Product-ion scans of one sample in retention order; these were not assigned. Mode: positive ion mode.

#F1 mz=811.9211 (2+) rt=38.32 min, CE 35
Ion m/z | Height [%]
:--- | :---
737.224 | 100
680.922 | 37
680.148 | 18
789.000 | 18
738.013 | 16
723.391 | 16
1166.552 | 13
794.290 | 12
1165.583 | 10
666.987 | 9
1067.442 | 6
1223.563 | 6
666.155 | 5
802.596 | 4
728.090 | 4
1066.485 | 4

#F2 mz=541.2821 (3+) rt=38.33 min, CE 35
Ion m/z | Height [%]
:--- | :---
736.503 | 100
491.329 | 11
509.711 | 9
525.747 | 5

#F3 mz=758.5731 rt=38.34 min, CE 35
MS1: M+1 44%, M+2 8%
Ion m/z | Height [%]
:--- | :---
502.381 | 100
496.355 | 34
575.215 | 31
478.471 | 19
740.534 | 15
726.334 | 13
501.103 | 9
722.523 | 7
443.242 | 7

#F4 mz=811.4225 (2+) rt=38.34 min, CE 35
Ion m/z | Height [%]
:--- | :---
736.742 | 100
680.220 | 53
737.470 | 28
1165.482 | 18
788.291 | 17
680.946 | 16
666.157 | 14
722.734 | 13
793.648 | 11
1164.464 | 11
728.094 | 9
1222.560 | 8
788.938 | 8
1066.432 | 7
1065.422 | 6
1166.526 | 6
801.971 | 5
723.436 | 5

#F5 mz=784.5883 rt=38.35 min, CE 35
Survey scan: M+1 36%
Ion m/z | Height [%]
:--- | :---
502.297 | 100
522.255 | 76
504.415 | 59
643.482 | 59
622.403 | 48
559.743 | 40
489.289 | 33
743.520 | 30
753.382 | 29
631.396 | 22
503.436 | 22
714.141 | 17
747.970 | 16
283.343 | 15
249.268 | 15
587.025 | 15
553.478 | 14
767.256 | 14

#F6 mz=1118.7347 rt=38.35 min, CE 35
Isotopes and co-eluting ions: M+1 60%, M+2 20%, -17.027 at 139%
Ion m/z | Height [%]
:--- | :---
610.193 | 100
1074.700 | 35
1082.551 | 31
535.311 | 26
838.014 | 25
1005.494 | 21
633.390 | 19
887.652 | 18
1046.549 | 18
826.382 | 17
794.136 | 16
1078.143 | 11
663.190 | 9
742.647 | 7

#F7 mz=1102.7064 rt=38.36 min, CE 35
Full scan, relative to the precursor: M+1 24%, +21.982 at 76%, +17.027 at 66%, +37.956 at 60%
Ion m/z | Height [%]
:--- | :---
666.311 | 100
665.200 | 67
1084.600 | 44
648.405 | 32
647.391 | 20
486.256 | 18
485.272 | 18
892.664 | 13
1044.598 | 11
891.812 | 10
607.310 | 9
608.368 | 9
1043.946 | 8
339.122 | 7
971.568 | 6
504.349 | 6
1074.412 | 5
835.124 | 5

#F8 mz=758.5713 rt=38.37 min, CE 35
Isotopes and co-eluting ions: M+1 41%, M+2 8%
Ion m/z | Height [%]
:--- | :---
496.432 | 100
502.497 | 80
512.166 | 56
575.339 | 48
478.729 | 39
659.846 | 36
520.556 | 25
577.922 | 19
586.348 | 18
739.339 | 15
630.388 | 15
324.367 | 13
640.099 | 12
495.427 | 11
617.596 | 11
505.437 | 11
712.159 | 8
596.109 | 8

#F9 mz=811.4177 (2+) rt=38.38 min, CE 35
Ion m/z | Height [%]
:--- | :---
736.809 | 100
680.407 | 60
737.574 | 32
788.363 | 19
1165.457 | 18
722.898 | 12
666.286 | 10
789.103 | 9
794.106 | 8
1222.512 | 8
1066.429 | 8
728.170 | 7
681.424 | 6
1065.392 | 6
1164.481 | 6
793.231 | 5
666.941 | 5
1166.536 | 4

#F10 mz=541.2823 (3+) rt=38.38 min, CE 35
Ion m/z | Height [%]
:--- | :---
736.259 | 100
736.888 | 57
491.369 | 25
509.707 | 15
525.730 | 8
680.070 | 8
497.847 | 5
582.807 | 4

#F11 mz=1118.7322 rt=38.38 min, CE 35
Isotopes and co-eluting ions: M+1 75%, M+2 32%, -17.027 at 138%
Ion m/z | Height [%]
:--- | :---
660.312 | 100
1100.637 | 79
910.418 | 50
1028.417 | 37
775.750 | 30
668.311 | 26
610.677 | 23
606.276 | 22
956.567 | 22
794.566 | 21
1101.465 | 20
673.742 | 14

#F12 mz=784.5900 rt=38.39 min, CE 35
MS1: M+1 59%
Ion m/z | Height [%]
:--- | :---
638.416 | 100
643.014 | 79
522.395 | 60
554.107 | 46
766.190 | 43
502.311 | 37
601.633 | 31
501.262 | 29
551.211 | 26
500.423 | 24
677.433 | 21
505.542 | 19
572.701 | 19
696.282 | 18
741.680 | 18
559.729 | 17
259.247 | 17
634.650 | 16

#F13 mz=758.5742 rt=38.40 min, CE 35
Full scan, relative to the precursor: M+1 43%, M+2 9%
Ion m/z | Height [%]
:--- | :---
502.278 | 100
478.372 | 66
496.364 | 53
479.395 | 23
644.917 | 21
740.621 | 14
705.288 | 14
578.417 | 12
400.397 | 11
575.731 | 9
712.358 | 7
617.461 | 6
367.330 | 5

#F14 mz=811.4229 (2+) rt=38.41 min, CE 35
Ion m/z | Height [%]
:--- | :---
736.767 | 100
680.222 | 50
737.477 | 33
788.485 | 24
1165.561 | 20
666.163 | 13
722.772 | 13
680.977 | 12
1222.483 | 10
1066.468 | 10
1164.587 | 9
794.085 | 8
1166.475 | 7
728.197 | 6
1065.411 | 5
723.525 | 4
666.906 | 4

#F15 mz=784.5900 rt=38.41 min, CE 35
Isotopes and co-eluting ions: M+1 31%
Ion m/z | Height [%]
:--- | :---
643.279 | 100
766.343 | 69
638.407 | 40
504.378 | 38
553.589 | 35
502.413 | 25
392.316 | 24
548.559 | 24
740.344 | 17
522.278 | 16
648.468 | 16
622.297 | 15
311.953 | 15
472.383 | 15
499.373 | 13
699.662 | 11
604.502 | 11
724.818 | 11

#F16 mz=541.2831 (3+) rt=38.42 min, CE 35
Ion m/z | Height [%]
:--- | :---
736.506 | 100
491.331 | 12
509.696 | 10
525.726 | 6
679.998 | 5

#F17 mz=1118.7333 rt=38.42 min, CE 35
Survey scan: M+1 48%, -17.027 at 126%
Ion m/z | Height [%]
:--- | :---
1100.637 | 100
1024.727 | 32
1085.950 | 16
838.185 | 12
875.423 | 8
964.322 | 7
524.586 | 7
666.464 | 6
664.540 | 6

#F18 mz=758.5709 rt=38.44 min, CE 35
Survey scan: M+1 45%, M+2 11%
Ion m/z | Height [%]
:--- | :---
502.490 | 100
740.655 | 74
478.428 | 72
307.870 | 52
617.658 | 51
495.988 | 23
712.391 | 22
692.794 | 20
629.019 | 15
379.908 | 14
497.651 | 12
274.325 | 11
585.052 | 9
575.587 | 8

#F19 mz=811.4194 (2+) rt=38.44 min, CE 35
Ion m/z | Height [%]
:--- | :---
736.939 | 100
680.437 | 43
666.222 | 14
788.262 | 14
722.953 | 14
1165.518 | 14
1164.652 | 10
788.993 | 9
793.652 | 9
1066.547 | 6
1222.566 | 6
1166.577 | 6
679.788 | 6

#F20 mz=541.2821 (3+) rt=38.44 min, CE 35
Ion m/z | Height [%]
:--- | :---
736.539 | 100
491.350 | 15
509.660 | 10
525.647 | 9
680.133 | 5

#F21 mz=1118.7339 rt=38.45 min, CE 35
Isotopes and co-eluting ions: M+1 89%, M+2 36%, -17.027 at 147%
Ion m/z | Height [%]
:--- | :---
925.125 | 100
793.377 | 95
1037.970 | 89
682.601 | 75
908.386 | 64
471.149 | 63
851.272 | 51
1055.533 | 49
782.389 | 24

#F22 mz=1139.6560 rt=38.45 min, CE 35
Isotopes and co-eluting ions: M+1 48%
Ion m/z | Height [%]
:--- | :---
1081.567 | 100
1121.588 | 39
1010.577 | 4

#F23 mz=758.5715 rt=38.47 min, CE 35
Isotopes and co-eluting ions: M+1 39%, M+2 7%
Ion m/z | Height [%]
:--- | :---
478.349 | 100
502.271 | 86
496.237 | 83
722.608 | 36
728.877 | 36
443.348 | 35
617.435 | 24
740.413 | 16
640.250 | 10
530.253 | 9
646.638 | 8
281.072 | 7
578.280 | 7
520.556 | 6
251.147 | 6
422.221 | 6

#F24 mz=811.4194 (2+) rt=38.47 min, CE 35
Ion m/z | Height [%]
:--- | :---
736.773 | 100
680.248 | 47
737.490 | 37
788.570 | 20
1165.531 | 19
681.029 | 17
722.802 | 13
666.214 | 13
793.637 | 13
1164.549 | 9
1222.599 | 6
1066.467 | 6
1166.664 | 6
1065.470 | 5
728.106 | 5
995.418 | 4
666.982 | 4

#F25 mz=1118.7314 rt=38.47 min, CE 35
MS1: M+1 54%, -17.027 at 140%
Ion m/z | Height [%]
:--- | :---
487.017 | 100
517.332 | 28
932.300 | 19
956.809 | 19
610.693 | 13

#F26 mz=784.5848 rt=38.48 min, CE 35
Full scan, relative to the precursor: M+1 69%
Ion m/z | Height [%]
:--- | :---
643.461 | 100
638.483 | 51
504.331 | 44
502.362 | 39
522.381 | 37
601.338 | 33
545.512 | 26
462.883 | 23
599.537 | 20
750.403 | 18
364.317 | 17
334.261 | 16
634.335 | 15
387.294 | 13
485.401 | 11
520.686 | 11
682.969 | 11
697.980 | 11

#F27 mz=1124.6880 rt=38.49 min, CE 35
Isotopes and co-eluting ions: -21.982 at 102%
Ion m/z | Height [%]
:--- | :---
1066.631 | 100
1065.736 | 38
1106.667 | 24
1105.786 | 8
995.705 | 7

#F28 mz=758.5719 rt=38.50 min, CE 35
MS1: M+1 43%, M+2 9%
Ion m/z | Height [%]
:--- | :---
502.241 | 100
496.411 | 76
478.421 | 69
597.618 | 23
520.394 | 23
575.531 | 16
740.725 | 15
319.175 | 12
705.030 | 12
726.475 | 12
517.573 | 10
264.326 | 8
502.934 | 8
479.280 | 7
617.526 | 7

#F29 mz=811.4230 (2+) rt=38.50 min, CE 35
Ion m/z | Height [%]
:--- | :---
737.180 | 100
680.212 | 43
1165.546 | 17
681.019 | 16
788.406 | 15
736.343 | 13
666.188 | 13
722.955 | 12
1222.501 | 8
793.581 | 8
1066.597 | 6
728.206 | 5
802.215 | 5
1164.492 | 5
1166.539 | 5
666.913 | 5

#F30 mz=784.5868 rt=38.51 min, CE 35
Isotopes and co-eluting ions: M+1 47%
Ion m/z | Height [%]
:--- | :---
643.596 | 100
638.390 | 57
502.270 | 57
740.292 | 40
522.340 | 36
319.292 | 27
696.394 | 24
520.499 | 23
382.312 | 19
519.432 | 19
766.191 | 19
504.610 | 18
728.070 | 18
616.765 | 16
764.873 | 15
508.276 | 15
756.261 | 15
466.918 | 13

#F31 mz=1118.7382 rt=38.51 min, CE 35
Ion m/z | Height [%]
:--- | :---
827.770 | 100
935.577 | 78
453.085 | 68
575.570 | 56
833.196 | 47
1100.588 | 37
485.363 | 35
682.452 | 31
430.334 | 24
528.113 | 24
609.286 | 22
870.469 | 19
705.469 | 14

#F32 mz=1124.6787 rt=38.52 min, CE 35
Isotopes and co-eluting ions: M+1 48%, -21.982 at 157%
Ion m/z | Height [%]
:--- | :---
1066.623 | 100
1065.645 | 40
1106.621 | 22
1105.725 | 11
995.665 | 6

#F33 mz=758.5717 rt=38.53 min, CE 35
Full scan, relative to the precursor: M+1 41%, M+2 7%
Ion m/z | Height [%]
:--- | :---
502.432 | 100
477.730 | 22
478.367 | 15
520.343 | 12
429.166 | 11
740.260 | 11
575.609 | 9
496.397 | 9
525.546 | 8

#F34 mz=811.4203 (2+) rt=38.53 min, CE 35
Ion m/z | Height [%]
:--- | :---
736.795 | 100
680.213 | 47
737.480 | 32
788.496 | 25
723.011 | 18
1165.514 | 17
666.213 | 16
680.963 | 15
1066.493 | 9
794.060 | 8
1222.526 | 8
1164.480 | 7
1166.445 | 7
793.351 | 5
1065.519 | 5

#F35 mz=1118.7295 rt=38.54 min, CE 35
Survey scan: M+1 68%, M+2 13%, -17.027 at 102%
Ion m/z | Height [%]
:--- | :---
956.559 | 100
1030.701 | 41
955.211 | 34
826.965 | 29
375.663 | 27
666.445 | 26
794.301 | 25
1100.710 | 24
1082.897 | 19
505.573 | 18
731.329 | 16
988.961 | 11
682.241 | 11
340.333 | 8
610.396 | 7
486.671 | 6

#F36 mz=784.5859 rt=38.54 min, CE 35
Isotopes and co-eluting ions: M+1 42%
Ion m/z | Height [%]
:--- | :---
766.387 | 100
387.181 | 89
522.401 | 83
502.288 | 75
643.561 | 72
696.434 | 55
697.618 | 48
761.852 | 40
504.592 | 39
741.393 | 37
622.745 | 35
503.516 | 33
739.428 | 29
381.091 | 25
578.429 | 24
492.829 | 21
725.415 | 20
520.572 | 20

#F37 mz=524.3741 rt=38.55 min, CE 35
Ion m/z | Height [%]
:--- | :---
506.401 | 100
184.072 | 33

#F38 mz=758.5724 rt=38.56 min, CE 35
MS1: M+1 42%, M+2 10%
Ion m/z | Height [%]
:--- | :---
502.440 | 100
478.420 | 67
575.545 | 25
496.800 | 24
479.540 | 22
496.193 | 14
702.615 | 12
520.835 | 10
612.564 | 10
453.242 | 10
617.355 | 9
590.116 | 5

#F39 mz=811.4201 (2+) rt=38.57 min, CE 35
Ion m/z | Height [%]
:--- | :---
736.747 | 100
680.216 | 51
737.465 | 28
788.446 | 25
1165.517 | 18
680.989 | 15
666.183 | 12
793.643 | 12
722.802 | 11
1222.435 | 9
1164.565 | 9
1066.516 | 8
1166.496 | 5
1065.476 | 5
1221.478 | 4

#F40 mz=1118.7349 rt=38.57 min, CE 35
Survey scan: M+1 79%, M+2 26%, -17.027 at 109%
Ion m/z | Height [%]
:--- | :---
1101.210 | 100
956.634 | 66
609.425 | 66
655.387 | 61
938.335 | 54
968.512 | 49
434.199 | 42
610.160 | 34
857.301 | 24
334.139 | 21

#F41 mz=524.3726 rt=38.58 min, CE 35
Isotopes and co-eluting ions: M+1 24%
Ion m/z | Height [%]
:--- | :---
506.375 | 100
184.073 | 32

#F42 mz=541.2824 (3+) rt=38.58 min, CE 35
Ion m/z | Height [%]
:--- | :---
736.510 | 100
491.453 | 12
509.718 | 10
525.677 | 5
680.094 | 4

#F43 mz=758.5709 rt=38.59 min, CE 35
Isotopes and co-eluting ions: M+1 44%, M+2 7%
Ion m/z | Height [%]
:--- | :---
502.457 | 100
478.322 | 86
553.245 | 72
496.149 | 51
660.462 | 17
281.027 | 17
664.072 | 16
577.186 | 14
616.898 | 12
607.098 | 11
740.518 | 10
496.836 | 10
590.679 | 8
739.597 | 8
575.850 | 8

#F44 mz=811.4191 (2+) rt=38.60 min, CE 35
Ion m/z | Height [%]
:--- | :---
736.752 | 100
680.243 | 42
737.486 | 32
788.505 | 20
1165.564 | 18
681.023 | 15
666.167 | 14
722.775 | 12
1066.578 | 8
794.068 | 8
728.184 | 7
1164.462 | 6
723.656 | 6
1222.574 | 5
666.966 | 5
1166.562 | 4
1221.593 | 4

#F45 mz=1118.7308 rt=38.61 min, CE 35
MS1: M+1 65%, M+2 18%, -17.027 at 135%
Ion m/z | Height [%]
:--- | :---
609.351 | 100
764.290 | 95
681.756 | 95
365.339 | 93
649.383 | 92
575.266 | 89
1064.369 | 73
1082.317 | 48
1101.986 | 45
680.723 | 37
919.231 | 31
524.221 | 21
878.364 | 17

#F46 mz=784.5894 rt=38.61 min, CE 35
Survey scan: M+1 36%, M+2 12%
Ion m/z | Height [%]
:--- | :---
643.444 | 100
502.452 | 89
504.356 | 70
766.596 | 63
622.066 | 41
520.342 | 39
500.290 | 32
765.640 | 29
696.142 | 21
760.771 | 19
478.272 | 17
601.405 | 16
522.249 | 13
387.403 | 10
445.380 | 10
332.161 | 10
529.341 | 9
463.251 | 8

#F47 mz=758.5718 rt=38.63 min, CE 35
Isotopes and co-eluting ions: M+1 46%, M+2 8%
Ion m/z | Height [%]
:--- | :---
496.537 | 100
502.476 | 98
740.490 | 31
438.302 | 28
609.441 | 28
493.101 | 27
478.390 | 24
575.190 | 19
722.548 | 13
617.629 | 9
624.409 | 8
568.397 | 6
726.407 | 5

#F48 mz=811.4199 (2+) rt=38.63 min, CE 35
Ion m/z | Height [%]
:--- | :---
737.091 | 100
680.275 | 53
736.428 | 28
788.545 | 24
1165.494 | 19
666.380 | 17
722.817 | 11
681.071 | 11
1164.548 | 9
793.702 | 8
1222.631 | 7
1066.447 | 7
728.156 | 7
1166.461 | 5
723.535 | 5
1065.466 | 4
801.980 | 4

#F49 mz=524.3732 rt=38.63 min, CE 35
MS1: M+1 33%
Ion m/z | Height [%]
:--- | :---
506.317 | 100
184.144 | 35

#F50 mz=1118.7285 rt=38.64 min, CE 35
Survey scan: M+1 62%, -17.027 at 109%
Ion m/z | Height [%]
:--- | :---
816.697 | 100
1101.000 | 49
682.330 | 46
827.207 | 45
681.366 | 29
969.250 | 28

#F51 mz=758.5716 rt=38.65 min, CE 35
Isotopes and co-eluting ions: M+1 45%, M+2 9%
Ion m/z | Height [%]
:--- | :---
502.515 | 100
496.511 | 52
478.582 | 42
596.605 | 14
281.134 | 8
535.309 | 7
720.174 | 7
617.669 | 6
724.283 | 5
239.118 | 4

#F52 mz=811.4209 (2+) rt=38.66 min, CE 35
Ion m/z | Height [%]
:--- | :---
736.889 | 100
680.418 | 59
788.352 | 14
1165.511 | 13
723.028 | 12
666.301 | 11
793.629 | 9
1164.550 | 7
788.957 | 6
1222.545 | 6
728.258 | 6
1066.493 | 5
1166.533 | 5
1065.379 | 4
737.889 | 4

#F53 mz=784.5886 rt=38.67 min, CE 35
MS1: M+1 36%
Ion m/z | Height [%]
:--- | :---
522.446 | 100
643.266 | 75
478.419 | 38
763.310 | 31
502.456 | 30
536.898 | 27
390.237 | 25
622.455 | 24
695.589 | 22
767.985 | 21
766.190 | 21
648.621 | 19
601.460 | 19
766.901 | 18
624.637 | 16
735.160 | 15
561.621 | 14
598.832 | 14

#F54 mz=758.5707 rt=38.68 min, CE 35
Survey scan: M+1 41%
Ion m/z | Height [%]
:--- | :---
678.661 | 100
478.178 | 81
502.427 | 66
496.345 | 52
663.235 | 40
704.784 | 36
305.207 | 18
721.693 | 12
614.658 | 7

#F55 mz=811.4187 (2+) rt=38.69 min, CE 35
Ion m/z | Height [%]
:--- | :---
736.808 | 100
680.202 | 47
737.453 | 33
788.548 | 21
1165.511 | 20
666.369 | 18
680.838 | 16
793.695 | 15
723.012 | 15
1164.473 | 8
1066.500 | 8
1222.547 | 8
1166.605 | 7
681.462 | 6
1065.482 | 5
802.021 | 4
994.447 | 4
1221.540 | 4

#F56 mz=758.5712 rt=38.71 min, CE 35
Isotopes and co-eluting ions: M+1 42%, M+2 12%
Ion m/z | Height [%]
:--- | :---
502.267 | 100
575.269 | 59
478.443 | 51
311.247 | 18
520.311 | 10
724.133 | 7
575.919 | 7
298.928 | 6
365.252 | 6
740.324 | 4
422.289 | 4

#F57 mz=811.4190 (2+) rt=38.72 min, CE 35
Ion m/z | Height [%]
:--- | :---
737.146 | 100
680.392 | 54
736.471 | 26
788.488 | 21
666.313 | 20
1165.528 | 17
722.841 | 11
793.676 | 9
1164.521 | 8
1222.610 | 7
1166.534 | 7
1066.385 | 7
1065.447 | 5
728.035 | 5

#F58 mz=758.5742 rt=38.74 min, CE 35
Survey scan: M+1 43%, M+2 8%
Ion m/z | Height [%]
:--- | :---
496.299 | 100
478.386 | 85
662.042 | 63
520.476 | 56
548.373 | 56
617.578 | 48
375.730 | 34
502.234 | 28
521.498 | 18
740.400 | 17
443.163 | 10
503.203 | 10
488.678 | 8

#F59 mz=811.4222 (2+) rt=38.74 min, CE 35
Ion m/z | Height [%]
:--- | :---
737.200 | 100
680.543 | 52
736.504 | 44
788.305 | 19
1165.574 | 18
723.091 | 17
666.217 | 13
679.861 | 13
793.914 | 11
1164.533 | 10
1222.503 | 8
1066.419 | 7
1166.489 | 6
789.023 | 5
802.158 | 5
1065.439 | 5
995.512 | 4

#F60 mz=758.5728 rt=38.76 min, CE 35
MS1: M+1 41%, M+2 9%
Ion m/z | Height [%]
:--- | :---
496.479 | 100
502.325 | 71
520.044 | 30
533.618 | 25
478.300 | 18
415.301 | 14
617.461 | 11
325.372 | 7

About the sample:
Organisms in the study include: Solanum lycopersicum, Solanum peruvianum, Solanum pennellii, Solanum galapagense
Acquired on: LTQ-FT (Thermo Fisher Scientific)
This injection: tissue: fruit; cultivar: LA1589; organism: Solanum pimpinellifolium
Project: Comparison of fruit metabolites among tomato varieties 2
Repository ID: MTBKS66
